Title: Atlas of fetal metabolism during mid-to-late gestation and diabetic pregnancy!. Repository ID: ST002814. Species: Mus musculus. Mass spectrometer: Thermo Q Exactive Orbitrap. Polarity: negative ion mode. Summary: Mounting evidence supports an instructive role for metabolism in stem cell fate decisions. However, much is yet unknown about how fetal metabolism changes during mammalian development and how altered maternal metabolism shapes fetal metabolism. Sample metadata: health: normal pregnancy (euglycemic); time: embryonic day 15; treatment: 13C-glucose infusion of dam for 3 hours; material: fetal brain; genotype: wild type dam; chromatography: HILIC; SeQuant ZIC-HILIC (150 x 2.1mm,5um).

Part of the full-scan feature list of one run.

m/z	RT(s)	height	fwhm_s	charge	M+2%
324.8553	1075	1.7e4	52	-	-
392.7734	1075	1.7e4	21	-	-
492.7426	1075	1.4e4	28	-	-
548.7448	1075	1.3e4	28	-	-
269.0539	1075	1.2e4	24	-	-
384.8150	1075	1.1e4	14	-	-
332.8647	1075	1.1e4	28	-	-
320.8333	1079	2.4e4	28	-	-
442.7687	1079	1.6e4	45	-	-
266.8922	1079	1.6e4	24	-	-
256.8629	1079	1.4e4	35	-	-
474.7754	1079	1.4e4	24	-	-
354.8302	1079	1.4e4	24	-	-
256.8952	1079	1.3e4	31	-	-
482.7612	1079	1.1e4	21	-	-
232.8920	1079	1.1e4	25	-	-
332.8503	1079	1.1e4	17	-	-
303.9656	1079	1.0e4	14	-	-
278.8768	1082	3.4e4	31	-	-
360.8246	1082	3.1e4	31	-	-
448.7887	1082	2.6e4	25	-	-
364.8476	1082	1.5e4	31	-	-
458.8002	1082	1.3e4	56	-	-
280.8748	1082	1.1e4	18	-	-
326.8507	1086	8.3e4	28	-	-
210.9252	1086	5.8e4	35	-	-
216.9302	1086	5.0e4	35	-	-
366.8432	1086	3.3e4	28	-	-
222.9099	1086	3.2e4	21	-	-
174.9170	1086	2.0e4	50	-	-
426.7947	1086	1.6e4	28	-	-
192.9147	1086	1.5e4	39	-	-
338.8438	1086	1.5e4	28	-	-
408.8071	1086	1.4e4	21	-	-
328.8489	1086	1.4e4	39	-	-
386.8257	1086	1.4e4	21	-	-
492.7896	1086	1.1e4	21	-	-
306.0023	1086	1.1e4	32	-	-
374.8194	1086	1.0e4	21	-	-
270.8926	1089	6.9e4	36	-	-
238.8883	1089	6.8e4	53	-	-
250.9181	1089	2.2e4	36	-	-
206.9104	1089	2.2e4	50	-	-
292.8742	1089	1.9e4	39	-	-
352.8402	1089	1.7e4	61	-	-
432.8147	1089	1.7e4	29	-	-
327.9843	1089	1.5e4	43	-	-
240.9211	1089	1.4e4	29	-	-
310.8849	1089	1.2e4	54	-	-
270.9048	1089	1.0e4	32	-	-
244.9051	1093	1.3e5	50	-	-
310.8769	1093	6.2e4	47	-	-
370.8517	1093	3.2e4	68	-	-
344.8511	1093	2.9e4	53	-	-
330.8589	1093	2.5e4	43	-	-
304.8598	1093	2.4e4	36	-	-
392.8337	1093	2.2e4	54	-	-
282.9024	1093	2.2e4	46	-	-
322.8704	1093	1.7e4	68	-	-
240.8892	1093	1.6e4	43	-	-
184.8955	1093	1.5e4	29	-	-
410.8220	1093	1.4e4	32	-	-
358.8463	1093	1.2e4	29	-	-
94.9822	1093	1.2e4	36	-	-
552.7557	1093	1.2e4	14	-	-
442.8294	1093	1.0e4	120	-	-
350.8694	1096	2.4e4	50	-	-
311.1681	1096	1.8e4	253	-	-
287.9920	1096	1.1e4	43	-	-
178.9021	1100	1.6e4	177	-	-
146.9647	1100	1.1e4	43	-	-
184.9667	1104	1.1e5	311	-	-
536.7817	1104	1.4e4	82	-	-
228.9313	1107	1.0e5	205	-	-
288.8944	1107	3.5e4	291	-	-
154.9460	1107	3.0e4	71	-	-
294.9028	1107	2.9e4	225	-	-
95.0038	1107	1.5e4	50	-	-
140.9767	1111	9.2e4	301	-	-
266.9287	1111	2.2e4	271	-	-
182.9871	1114	4.7e4	36	-	-
328.8779	1114	2.5e4	291	-	-
312.9012	1114	1.6e4	260	-	-
306.0757	1122	1.6e4	253	-	-
94.9689	1122	1.2e4	61	-	-
420.8484	1122	1.0e4	106	-	-
182.8967	1125	6.8e4	29	-	-
200.9563	1125	5.8e4	278	-	-
143.9143	1125	1.6e4	68	-	-
123.9451	1125	1.6e4	71	-	-
195.9047	1125	1.5e4	163	-	-
171.9590	1125	1.2e4	142	-	-
264.9078	1125	1.1e4	85	-	-
224.9147	1129	1.7e4	166	-	-
316.8918	1129	1.4e4	295	-	-
95.0044	1132	1.5e4	21	-	-
118.0076	1132	1.3e4	316	-	-
184.9534	1136	1.4e4	21	-	-
182.9305	1139	5.8e4	39	-	-
234.9441	1139	3.5e4	271	-	-
118.9501	1143	1.8e4	301	-	-
288.8860	1143	1.6e4	277	-	-
334.8934	1143	1.5e4	287	-	-
182.9468	1143	1.4e4	78	-	-
206.9488	1146	6.7e4	304	-	-
182.9797	1146	1.8e4	134	-	-
376.8596	1150	3.2e4	291	-	-
276.9007	1150	2.2e4	271	-	-
182.8984	1153	6.7e4	39	-	-
336.8671	1153	3.4e4	301	-	-
260.9231	1153	1.5e4	232	-	-
355.8772	1153	1.2e4	253	-	-
158.9427	1157	2.3e4	288	-	-
372.8754	1161	2.1e4	277	-	-
342.8719	1161	1.1e4	215	-	-
178.9744	1164	2.6e4	285	-	-
160.9635	1164	2.6e4	281	-	-
520.8079	1164	1.0e4	184	-	-
94.9691	1168	1.5e4	71	-	-
258.9471	1168	1.2e4	256	-	-
182.9352	1171	7.6e4	67	-	-
183.0289	1171	7.3e4	109	-	-
182.9872	1171	6.1e4	24	-	-
294.9108	1171	4.4e4	277	-	-
154.9460	1171	3.1e4	52	-	-
185.0271	1171	2.4e4	99	-	-
354.8778	1175	6.6e4	294	-	-
136.9607	1175	1.1e4	274	-	-
352.8937	1178	1.4e4	156	-	-
388.8529	1182	1.9e4	298	-	-
133.0169	1182	1.7e4	305	-	-
96.9587	1182	1.5e4	332	-	-
182.9453	1182	1.4e4	21	-	-
296.8819	1185	1.5e4	278	-	-
320.8899	1185	1.5e4	215	-	-
394.8589	1189	1.5e4	290	-	-
194.9513	1192	1.3e5	281	-	-
176.9408	1192	2.8e4	271	-	-
254.9302	1192	2.2e4	267	-	-
292.9157	1199	2.4e4	260	-	-
182.9987	1199	1.4e4	21	-	-
256.9153	1202	1.4e4	266	-	-
158.9747	1209	2.3e4	277	-	-
184.9532	1209	1.6e4	81	-	-
316.8814	1209	1.4e4	293	-	-
315.8846	1217	2.2e4	294	-	-
183.0304	1220	4.6e4	42	-	-
95.0042	1220	1.1e4	21	-	-
182.8984	1224	6.2e4	63	-	-
318.8569	1224	1.1e4	131	-	-
254.9184	1234	1.8e5	291	-	-
332.8955	1234	4.8e4	294	-	-
370.8921	1234	1.6e4	270	-	-
234.9319	1238	2.1e4	290	-	-
354.9031	1238	1.3e4	286	-	-
122.9661	1241	1.9e5	21	-	-
184.8943	1245	1.9e4	88	-	-
182.9269	1245	1.1e4	60	-	-
134.9842	1248	6.6e4	278	-	-
152.9258	1248	1.1e4	271	-	-
78.9576	1252	1.6e4	360	-	-
174.9661	1252	1.2e4	270	-	-
122.9661	1255	1.9e5	84	-	-
185.0252	1255	2.1e4	35	-	-
141.9650	1255	1.7e4	281	-	-
268.9197	1255	1.4e4	253	-	-
182.9555	1259	6.0e4	59	-	-
232.9363	1259	1.5e4	301	-	-
410.8348	1259	1.5e4	284	-	-
272.9290	1259	1.1e4	260	-	-
182.9362	1262	7.4e4	42	-	-
182.9875	1262	6.5e4	17	-	-
184.9329	1262	2.4e4	42	-	-
255.9180	1262	2.0e4	284	-	-
94.9687	1262	1.4e4	25	-	-
192.9747	1266	1.9e4	264	-	-
165.9421	1266	1.4e4	274	-	-
300.9159	1266	1.3e4	211	-	-
182.9964	1269	2.6e4	42	-	-
183.0302	1273	6.3e4	28	-	-
184.9513	1273	2.6e4	188	-	-
370.8418	1273	1.2e4	227	-	-
182.9548	1276	6.2e4	102	-	-
184.9874	1276	2.6e4	258	-	-
348.8604	1276	1.9e4	234	-	-
120.9709	1280	1.8e5	494	-	-
290.9271	1284	1.1e4	256	-	-
154.9584	1287	7.0e4	294	-	-
251.9465	1287	3.4e4	287	-	-
232.9487	1287	2.9e4	238	-	-
276.9254	1287	2.4e4	264	-	-
198.9485	1287	2.2e4	271	-	-
492.8597	1287	1.1e4	242	-	-
194.9634	1290	2.1e4	264	-	-
183.0279	1294	6.4e4	35	-	-
447.9950	1294	1.2e4	256	-	-
173.9688	1297	1.8e4	278	-	-
152.9699	1297	1.1e4	259	-	-
154.9709	1301	4.8e4	267	-	-
252.9432	1304	3.0e4	270	-	-
182.9421	1304	1.1e4	63	-	-
192.9184	1308	1.6e4	263	-	-
182.8966	1311	5.7e4	49	-	-
328.8871	1311	2.0e4	267	-	-
288.0697	1311	1.6e4	249	-	-
300.9037	1315	1.6e4	274	-	-
214.9328	1321	2.5e4	256	-	-
182.9985	1325	1.9e4	45	-	-
152.9822	1328	3.3e4	246	-	-
75.9932	1328	1.1e4	285	-	-
168.9599	1336	5.7e4	256	-	-
212.9494	1336	2.9e4	253	-	-
228.9268	1336	1.8e4	122	-	-
312.9091	1339	2.0e4	242	-	-
272.9159	1343	1.7e4	196	-	-
350.8936	1343	1.4e4	266	-	-
174.9732	1346	1.1e4	245	-	-
76.9899	1349	1.5e4	277	-	-
208.9527	1349	1.1e4	260	-	-
74.9924	1353	7.1e4	302	-	-
245.9768	1353	1.3e4	230	-	-
164.9382	1353	1.1e4	221	-	-
140.9642	1356	1.3e5	281	-	-
134.9597	1356	6.4e4	284	-	-
114.9502	1356	5.8e4	255	-	-
148.9605	1356	4.0e4	231	-	-
190.9177	1356	2.9e4	227	-	-
188.9534	1356	2.6e4	259	-	-
132.9829	1356	2.5e4	224	-	-
142.9618	1356	2.0e4	274	-	-
284.0480	1356	1.2e4	259	-	-
222.9141	1360	1.3e5	277	-	-
106.0396	1360	5.3e4	41	-	-
109.0393	1360	4.3e4	34	-	-
176.9347	1360	3.7e4	174	-	-
256.8900	1360	3.3e4	238	-	-
268.0706	1360	3.3e4	157	-	-
83.0236	1360	2.9e4	34	-	-
136.0502	1360	2.8e4	24	-	-
125.0342	1360	2.5e4	73	-	-
305.9936	1360	2.2e4	230	-	-
112.9345	1360	2.1e4	199	-	-
150.9367	1360	2.1e4	210	-	-
148.0503	1360	2.0e4	21	-	-
121.0393	1360	2.0e4	251	-	-
172.9754	1360	1.8e4	192	-	-
134.0346	1360	1.8e4	28	-	-
168.9475	1360	1.6e4	175	-	-
113.0342	1360	1.6e4	117	-	-
122.0345	1360	1.5e4	31	-	-
97.0393	1360	1.5e4	72	-	-
174.9400	1360	1.5e4	171	-	-
346.8759	1360	1.5e4	28	-	-
166.0605	1360	1.4e4	143	-	-
238.9478	1360	1.4e4	252	-	-
206.9364	1360	1.4e4	277	-	-
322.8613	1360	1.4e4	45	-	-
240.0216	1360	1.3e4	150	-	-
110.0345	1360	1.2e4	49	-	-
108.0189	1360	1.1e4	31	-	-
82.0284	1360	1.0e4	31	-	-
180.9570	1363	9.8e4	281	1	-
179.0549	1363	7.5e4	166	-	-
246.9292	1363	6.7e4	277	1	15
162.9590	1363	4.0e4	24	-	-
243.9798	1363	3.6e4	258	-	-
262.9073	1363	2.8e4	270	-	-
306.8966	1363	2.2e4	281	-	-
290.0162	1363	1.5e4	94	-	-
132.0553	1363	1.2e4	17	-	-
99.0185	1363	1.0e4	101	-	-
122.9661	1367	2.2e5	58	-	-
188.9382	1367	1.8e5	301	-	-
166.9561	1367	8.1e4	304	-	-
294.9028	1367	3.2e4	30	-	-
316.0439	1367	1.3e4	41	-	-
312.0103	1370	4.8e4	34	-	-
377.9820	1370	1.8e4	37	-	-
547.9539	1370	1.1e4	20	-	-
325.1833	1374	2.0e5	27	1	5
314.8853	1374	1.1e5	294	-	-
339.1987	1374	4.8e4	27	1	-
195.9048	1374	4.0e4	23	-	-
272.8825	1374	3.6e4	20	-	-
117.9273	1374	3.2e4	20	-	-
276.1960	1374	2.3e4	27	-	-
436.8258	1374	1.6e4	30	-	-
498.8270	1374	1.5e4	30	-	-
520.8079	1374	1.3e4	34	-	-
174.9609	1374	1.3e4	27	-	-
308.0567	1374	1.3e4	76	-	-
114.9327	1374	1.2e4	17	-	-
143.9142	1374	1.1e4	13	-	-
274.1808	1374	1.1e4	13	-	-
182.8987	1377	9.6e4	27	-	-
235.1205	1377	9.5e4	27	1	-
183.0292	1377	8.5e4	30	-	-
392.8623	1377	5.7e4	33	1	-
292.1912	1377	5.4e4	27	1	-
414.8441	1377	5.1e4	30	-	-
221.1537	1377	3.3e4	27	-	-
490.8729	1377	3.1e4	23	-	-
184.8951	1377	2.9e4	47	-	-
492.8702	1377	2.1e4	20	-	-
253.1438	1377	1.8e4	27	-	-
182.9269	1377	1.8e4	121	-	-
235.1330	1377	1.8e4	20	-	-
372.9138	1377	1.4e4	290	-	-
361.2591	1377	1.4e4	27	-	-
207.1380	1377	1.4e4	23	-	-
494.8667	1377	1.3e4	13	-	-
299.2585	1377	1.2e4	16	-	-
171.9590	1377	1.1e4	34	-	-
110.9986	1377	1.1e4	13	-	-
406.9012	1380	2.1e5	30	1	12
232.9238	1380	1.3e5	27	-	-
182.9355	1380	1.1e5	40	-	-
297.1522	1380	9.5e4	27	1	-
182.9542	1380	9.1e4	30	-	-
174.9535	1380	6.5e4	30	-	-
265.1473	1380	4.2e4	27	-	-
272.0180	1380	3.2e4	44	-	-
184.9513	1380	3.0e4	33	-	-
499.1480	1380	2.6e4	23	-	-
291.1995	1380	2.2e4	30	-	-
277.1838	1380	2.1e4	16	-	-
148.9512	1380	2.0e4	23	-	-
278.1867	1380	2.0e4	16	-	-
207.0109	1380	1.9e4	37	-	-
388.8909	1380	1.7e4	41	-	-
156.9537	1380	1.6e4	37	-	-
226.1802	1380	1.6e4	84	-	-
166.0762	1380	1.4e4	41	-	-
313.9302	1380	1.4e4	45	-	-
525.9717	1380	1.4e4	34	-	-
305.2148	1380	1.3e4	20	-	-
496.8358	1380	1.2e4	48	-	-
174.9457	1380	1.2e4	66	-	-
588.8517	1380	1.1e4	67	-	-
199.0062	1380	1.1e4	34	-	-
154.9459	1383	1.3e5	30	-	-
173.9563	1383	1.0e5	30	-	-
235.1806	1383	7.6e4	27	1	-
290.0286	1383	4.6e4	51	-	-
134.9717	1383	4.4e4	55	-	-
189.1305	1383	4.2e4	23	-	-
208.9336	1383	4.1e4	34	-	-
184.9325	1383	4.0e4	113	-	-
310.9013	1383	3.3e4	30	-	-
485.1325	1383	3.2e4	20	-	-
94.9691	1383	2.6e4	56	-	-
233.9234	1383	2.1e4	27	-	-
79.9555	1383	1.9e4	34	-	-
247.1808	1383	1.8e4	23	-	-
210.9305	1383	1.8e4	27	-	-
160.0753	1383	1.7e4	23	-	-
133.0643	1383	1.7e4	30	-	-
155.9456	1383	1.6e4	41	-	-
234.9207	1383	1.6e4	27	-	-
510.8742	1383	1.5e4	70	-	-
248.1648	1383	1.5e4	27	-	-
380.8612	1383	1.3e4	71	-	-
182.9834	1383	1.2e4	20	-	-
133.0128	1383	1.1e4	188	-	-
195.1017	1383	1.1e4	142	-	-
235.9527	1386	6.2e4	44	-	-
248.9725	1386	4.2e4	20	-	-
205.1587	1386	3.9e4	24	-	-
194.9389	1386	3.6e4	55	-	-
105.9345	1386	2.7e4	41	-	-
484.8783	1386	2.7e4	38	1	-
233.1902	1386	2.2e4	20	-	-
167.1177	1386	2.2e4	34	-	-
94.9821	1386	1.6e4	21	-	-
176.8421	1386	1.3e4	17	-	-
292.8907	1386	1.3e4	38	-	-
167.0812	1386	1.2e4	27	-	-
420.8532	1386	1.2e4	70	-	-
129.0372	1386	1.0e4	362	-	-
191.0185	1390	6.6e4	56	1	16
343.0624	1390	4.7e4	60	-	-
123.9006	1390	2.5e4	60	-	-
158.9103	1390	2.4e4	28	-	-
160.9102	1390	2.4e4	28	-	-
163.1114	1390	2.1e4	17	-	-
411.0886	1393	8.2e4	53	1	-
127.9467	1393	1.9e4	52	-	-
120.0440	1397	3.3e4	31	-	-
396.8639	1397	1.1e4	108	-	-
183.0278	1400	1.2e5	34	-	-
336.8975	1400	9.5e4	176	1	-
83.0236	1400	1.5e4	28	-	-
436.8560	1400	1.2e4	86	-	-
414.8744	1404	1.6e4	61	-	-
166.1095	1404	1.6e4	106	-	-
139.0056	1408	3.2e4	193	-	-
88.9866	1408	1.1e4	68	-	-
182.9927	1411	6.0e4	29	-	-
116.9330	1411	2.1e4	93	-	-
398.0198	1411	1.7e4	97	-	-
